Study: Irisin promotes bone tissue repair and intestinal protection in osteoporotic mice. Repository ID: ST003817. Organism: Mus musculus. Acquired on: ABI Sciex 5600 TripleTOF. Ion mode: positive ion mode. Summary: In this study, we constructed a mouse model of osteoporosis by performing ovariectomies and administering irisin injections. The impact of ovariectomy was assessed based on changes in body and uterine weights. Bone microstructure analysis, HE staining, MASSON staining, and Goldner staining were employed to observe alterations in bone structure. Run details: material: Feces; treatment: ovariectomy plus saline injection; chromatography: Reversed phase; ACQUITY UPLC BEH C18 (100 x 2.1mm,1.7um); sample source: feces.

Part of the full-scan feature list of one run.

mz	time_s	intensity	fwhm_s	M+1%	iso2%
326.2119	217	9.5e5	4	-	-
446.3116	217	9.0e5	6	-	-
439.3170	218	4.5e6	6	27	-
516.2988	218	2.2e6	4	26	-
176.0707	219	7.3e6	6	10	-
206.1904	219	4.7e6	5	12	-
303.1341	219	4.2e6	6	17	-
335.1604	219	3.3e6	6	17	-
130.0652	219	2.1e6	6	-	-
190.0499	219	2.1e6	6	-	-
227.1278	219	1.7e6	7	-	-
306.2429	219	1.5e6	4	-	-
325.1759	219	1.1e6	7	-	-
191.1067	219	1.1e6	6	-	-
420.2634	219	1.1e6	6	-	-
379.2958	219	9.1e5	6	-	-
182.1176	220	9.1e6	6	11	-
411.1918	220	2.8e6	5	23	-
254.1539	220	1.4e6	5	-	-
200.1281	220	1.2e6	6	-	-
350.2538	220	6.2e6	8	17	36
336.2535	220	5.6e6	4	22	-
432.3323	220	1.5e6	4	35	-
183.1016	220	1.1e6	11	-	-
144.0808	221	5.2e6	6	11	-
283.1906	221	2.0e6	5	-	-
298.1803	221	1.7e6	4	33	-
319.2118	221	1.7e6	5	-	-
238.1627	221	1.7e6	5	-	-
464.3013	221	1.4e6	4	-	-
265.1801	221	1.3e6	10	-	-
111.0806	221	1.3e6	175	-	-
301.2010	221	1.2e6	4	-	-
344.2796	221	9.4e5	8	-	-
315.1228	222	2.6e6	6	19	-
472.2448	222	2.0e6	6	27	-
261.1124	222	1.4e6	6	-	-
218.1905	222	1.2e6	11	-	-
408.3114	222	1.5e6	5	-	-
441.2023	223	6.3e6	5	29	-
498.3252	223	1.6e6	12	28	-
421.3066	224	4.0e6	6	27	-
416.3373	224	3.3e6	6	-	-
377.2072	224	1.9e6	8	-	-
98.9846	224	1.6e6	6	-	-
155.0468	224	1.2e6	5	-	-
461.2997	224	1.0e6	10	-	-
327.2169	225	5.8e6	5	18	-
308.2223	225	5.0e6	4	17	-
423.2743	225	2.9e6	4	25	-
480.2782	225	2.8e6	10	-	-
367.2097	225	2.4e6	7	-	-
310.2377	225	2.1e6	9	-	-
110.5219	225	1.5e6	19	-	-
267.1384	225	1.4e6	4	-	-
498.2888	225	1.4e6	4	-	-
432.2963	225	1.2e6	14	-	-
383.1832	225	1.0e6	7	-	-
472.3274	225	1.0e6	4	-	-
245.1174	225	9.7e5	4	-	-
303.1706	225	2.4e6	7	23	-
436.2696	225	2.0e6	10	-	-
253.1436	226	4.7e6	5	14	-
261.1600	226	2.2e6	5	-	-
271.1542	226	1.9e6	5	-	-
255.0653	226	1.9e6	5	-	-
239.1280	226	1.4e6	5	-	-
99.0140	226	1.0e6	10	-	-
138.0913	227	1.1e6	9	-	-
451.2802	227	9.9e5	21	-	-
241.1437	228	3.8e6	8	14	-
262.1077	228	2.1e6	6	-	-
342.1551	228	1.5e6	8	-	-
223.1330	228	1.1e6	12	-	-
251.1392	228	1.0e6	6	-	-
359.1812	229	9.4e5	6	-	-
157.1224	230	5.5e6	6	8	-
292.2272	230	2.0e6	5	18	-
139.1117	230	5.9e6	12	10	-
185.1174	230	4.7e6	5	-	-
399.3222	230	3.4e6	6	22	-
225.0151	230	3.1e6	5	-	-
298.0739	230	1.7e6	5	-	-
162.0676	230	1.6e6	5	-	-
375.3220	230	1.3e6	4	-	-
152.0165	230	1.2e6	7	-	-
379.2229	230	8.9e5	9	-	-
285.0758	231	3.0e6	4	-	-
203.1278	231	2.4e6	5	-	-
393.3112	231	2.2e6	6	27	-
538.3376	231	1.3e6	5	-	-
253.1799	231	1.2e6	7	-	-
555.3276	231	1.1e6	7	-	-
180.1020	232	2.2e6	7	-	-
305.1861	232	1.4e6	5	-	-
252.6353	232	1.1e6	6	-	-
298.1285	232	1.1e6	6	-	-
442.3164	232	9.9e5	5	-	-
313.1072	233	2.5e6	4	-	-
501.3187	233	1.2e6	13	30	-
